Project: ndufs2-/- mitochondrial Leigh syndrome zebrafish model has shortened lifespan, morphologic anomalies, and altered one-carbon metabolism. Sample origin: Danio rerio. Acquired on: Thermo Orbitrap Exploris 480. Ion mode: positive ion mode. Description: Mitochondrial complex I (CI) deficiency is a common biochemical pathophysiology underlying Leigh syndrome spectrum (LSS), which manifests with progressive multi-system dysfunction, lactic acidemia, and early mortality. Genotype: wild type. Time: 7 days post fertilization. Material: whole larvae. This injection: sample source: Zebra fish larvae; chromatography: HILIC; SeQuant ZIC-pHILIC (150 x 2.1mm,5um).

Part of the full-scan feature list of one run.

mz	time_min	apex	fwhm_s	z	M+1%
193.002	0.60	7.2e5	10	-	-
207.018	0.60	7.1e5	10	1	8
124.087	0.60	4.5e5	5	-	-
144.982	0.60	4.4e5	16	-	-
214.984	0.60	3.9e5	6	-	-
194.998	0.60	2.8e5	6	-	-
123.056	0.60	2.5e5	14	-	-
230.958	0.60	2.1e5	11	-	-
224.909	0.60	1.9e5	7	-	-
208.935	0.60	1.6e5	6	-	-
216.980	0.60	1.4e5	6	-	-
200.969	0.60	1.1e5	6	-	-
216.943	0.60	1.1e5	7	-	-
240.883	0.60	9.6e4	6	-	-
250.025	0.60	8.7e4	11	-	-
232.954	0.60	8.2e4	10	-	-
262.865	0.60	8.1e4	10	-	-
226.904	0.60	8.0e4	6	-	-
246.891	0.60	8.0e4	10	-	-
117.102	0.60	7.6e4	13	-	-
153.064	0.62	3.1e5	11	-	-
146.981	0.62	2.1e5	14	-	-
152.057	0.62	1.7e5	13	-	-
176.140	0.62	1.5e5	11	-	-
198.088	0.62	1.4e5	13	-	-
89.035	0.62	9.5e4	11	-	-
169.134	0.62	8.5e4	13	-	-
154.073	0.62	6.8e4	11	-	-
251.186	0.62	6.4e4	11	-	-
247.167	0.65	1.0e6	7	-	-
234.078	0.65	8.3e5	13	1	9
226.192	0.65	4.9e5	40	-	-
104.107	0.65	1.8e5	14	-	-
166.087	0.65	1.2e5	13	-	-
217.105	0.65	1.1e5	11	-	-
250.988	0.65	1.0e5	11	-	-
140.986	0.65	9.7e4	11	-	-
132.077	0.65	9.3e4	13	-	-
190.108	0.65	9.1e4	11	-	-
280.122	0.65	8.9e4	13	-	-
200.184	0.65	8.6e4	13	-	-
246.243	0.65	8.2e4	13	-	-
106.086	0.65	8.1e4	13	-	-
332.332	0.65	7.9e4	11	-	-
155.155	0.65	7.6e4	13	-	-
151.097	0.65	7.5e4	13	-	-
159.113	0.65	7.5e4	13	-	-
126.970	0.65	7.3e4	11	-	-
118.123	0.67	5.2e5	66	1	7
112.896	0.67	4.7e5	11	-	-
88.112	0.67	3.7e5	22	-	-
147.077	0.67	3.1e5	14	-	-
120.066	0.67	2.2e5	14	-	-
111.092	0.67	1.8e5	14	-	-
210.088	0.67	1.5e5	13	-	-
162.076	0.67	1.5e5	14	-	-
114.893	0.67	1.3e5	11	-	-
122.081	0.67	1.3e5	6	-	-
310.202	0.67	1.2e5	13	-	-
168.077	0.67	1.2e5	14	-	-
128.071	0.67	1.1e5	13	-	-
158.154	0.67	9.9e4	13	-	-
248.036	0.67	9.0e4	10	-	-
127.123	0.67	8.5e4	13	-	-
153.139	0.67	7.8e4	13	-	-
113.071	0.67	7.8e4	13	-	-
114.894	0.67	7.3e4	10	-	-
302.306	0.67	7.0e4	13	-	-
156.042	0.67	6.4e4	10	-	-
213.099	0.70	6.8e5	14	1	12
96.922	0.70	3.8e5	11	-	-
195.123	0.70	2.3e5	16	-	-
80.948	0.70	1.7e5	11	-	-
167.079	0.70	1.4e5	11	-	-
100.087	0.70	1.1e5	11	-	-
86.060	0.70	1.0e5	13	-	-
237.197	0.70	9.4e4	13	-	-
106.050	0.70	9.2e4	11	-	-
308.010	0.70	8.7e4	10	-	-
232.062	0.70	7.7e4	11	-	-
82.945	0.70	7.5e4	10	-	-
215.126	0.70	6.8e4	11	-	-
89.071	0.72	1.5e6	14	1	4
250.052	0.72	1.0e6	13	1	9
165.114	0.72	4.5e5	19	-	-
114.092	0.72	2.6e5	14	-	-
131.082	0.72	2.4e5	13	-	-
172.153	0.72	2.1e5	14	-	-
176.092	0.72	2.1e5	14	-	-
100.112	0.72	2.0e5	14	-	-
148.061	0.72	1.8e5	13	-	-
116.071	0.72	1.8e5	14	-	-
119.090	0.72	1.5e5	13	-	-
143.082	0.72	1.5e5	13	-	-
88.051	0.72	1.3e5	11	-	-
98.919	0.72	1.2e5	11	-	-
95.061	0.72	9.8e4	11	-	-
84.081	0.72	7.4e4	13	-	-
171.113	0.74	1.5e6	20	1	9
136.062	0.74	1.2e6	10	-	-
247.167	0.74	1.1e6	31	1	12
150.113	0.74	7.0e5	20	-	-
210.080	0.74	6.2e5	14	1	9
230.141	0.74	3.5e5	16	1	12
166.098	0.74	2.7e5	14	-	-
208.118	0.74	2.6e5	16	-	-
132.102	0.74	2.5e5	16	-	-
90.091	0.74	2.4e5	14	-	-
99.055	0.74	2.3e5	14	-	-
146.081	0.74	1.9e5	14	-	-
208.170	0.74	1.9e5	14	1	17
156.077	0.74	1.8e5	13	-	-
125.071	0.74	1.8e5	19	-	-
134.118	0.74	1.8e5	13	-	-
187.127	0.74	1.6e5	14	-	-
207.124	0.74	1.5e5	13	-	-
230.248	0.74	1.3e5	14	-	-
166.108	0.74	1.3e5	13	-	-
186.124	0.74	1.2e5	13	-	-
111.055	0.74	1.2e5	13	-	-
101.071	0.74	1.1e5	13	-	-
194.118	0.74	1.1e5	11	-	-
423.184	0.74	9.7e4	9	-	-
125.108	0.74	9.1e4	13	-	-
214.253	0.74	7.6e4	13	-	-
274.275	0.77	4.2e5	19	-	-
157.170	0.77	3.6e5	17	1	11
136.112	0.77	2.2e5	14	-	-
174.128	0.77	2.0e5	14	-	-
113.116	0.77	1.9e5	13	-	-
179.064	0.77	1.5e5	14	-	-
239.149	0.77	1.5e5	14	-	-
97.040	0.77	1.0e5	13	-	-
207.160	0.77	9.3e4	13	-	-
385.275	0.79	1.1e6	7	-	-
884.545	0.79	5.0e5	7	-	-
279.094	0.79	2.2e5	14	-	-
551.504	0.82	1.4e6	4	-	-
603.536	0.82	9.1e5	4	-	-
581.244	0.82	8.9e5	6	-	-
589.328	0.82	6.8e5	6	1	45
766.560	0.82	5.9e5	4	-	-
655.318	0.82	4.0e5	6	-	-
520.510	0.84	1.4e6	9	1	37
341.306	0.84	1.4e6	7	-	-
675.262	0.84	1.4e6	9	1	37
688.609	0.84	1.3e6	7	1	46
653.572	0.84	1.3e6	7	-	-
610.185	0.84	1.3e6	7	1	38
659.288	0.84	1.3e6	7	1	37
458.421	0.84	1.2e6	7	-	-
558.525	0.84	1.2e6	6	-	-
556.531	0.84	1.1e6	7	-	-
531.275	0.84	1.0e6	7	-	-
700.573	0.84	9.7e5	10	1	51
628.552	0.84	9.2e5	6	1	40
663.454	0.84	9.0e5	9	-	-
665.533	0.84	8.6e5	6	-	-
576.536	0.84	8.1e5	4	-	-
471.106	0.84	7.6e5	6	-	-
399.251	0.84	7.3e5	7	-	-
656.583	0.84	7.2e5	6	-	-
538.520	0.84	7.1e5	7	-	-
681.507	0.84	7.0e5	4	-	-
430.390	0.84	5.7e5	9	-	-
684.563	0.84	5.7e5	10	-	-
308.044	0.84	5.5e5	4	-	-
621.311	0.84	5.5e5	6	-	-
548.302	0.84	5.3e5	4	-	-
536.166	0.84	5.1e5	7	-	-
371.102	0.84	4.7e5	6	-	-
693.565	0.84	4.3e5	4	-	-
684.204	0.84	4.2e5	6	-	-
593.515	0.84	4.1e5	6	-	-
640.537	0.84	3.7e5	7	-	-
119.086	0.86	1.2e6	9	-	-
677.455	0.86	1.1e6	10	2	42
531.362	0.86	8.3e5	10	-	-
682.562	0.86	7.7e5	7	-	-
397.202	0.86	7.0e5	6	-	-
484.385	0.86	6.7e5	13	-	-
119.085	0.86	6.2e5	7	-	-
682.127	0.86	5.9e5	14	-	-
701.474	0.86	5.7e5	9	-	-
445.247	0.86	5.2e5	6	-	-
686.464	0.86	5.2e5	7	3	131
678.479	0.86	4.9e5	9	-	-
572.438	0.86	4.8e5	16	-	-
676.795	0.86	4.7e5	10	-	-
549.417	0.86	4.7e5	7	-	-
684.461	0.86	4.7e5	14	-	-
97.620	0.86	4.7e5	7	-	-
590.427	0.86	4.7e5	7	-	-
593.740	0.86	4.3e5	11	-	-
586.453	0.86	4.1e5	16	-	-
198.160	0.86	4.0e5	22	-	-
728.589	0.86	3.9e5	6	-	-
713.485	0.86	3.8e5	7	-	-
596.510	0.86	3.4e5	7	-	-
904.695	0.86	2.9e5	9	-	-
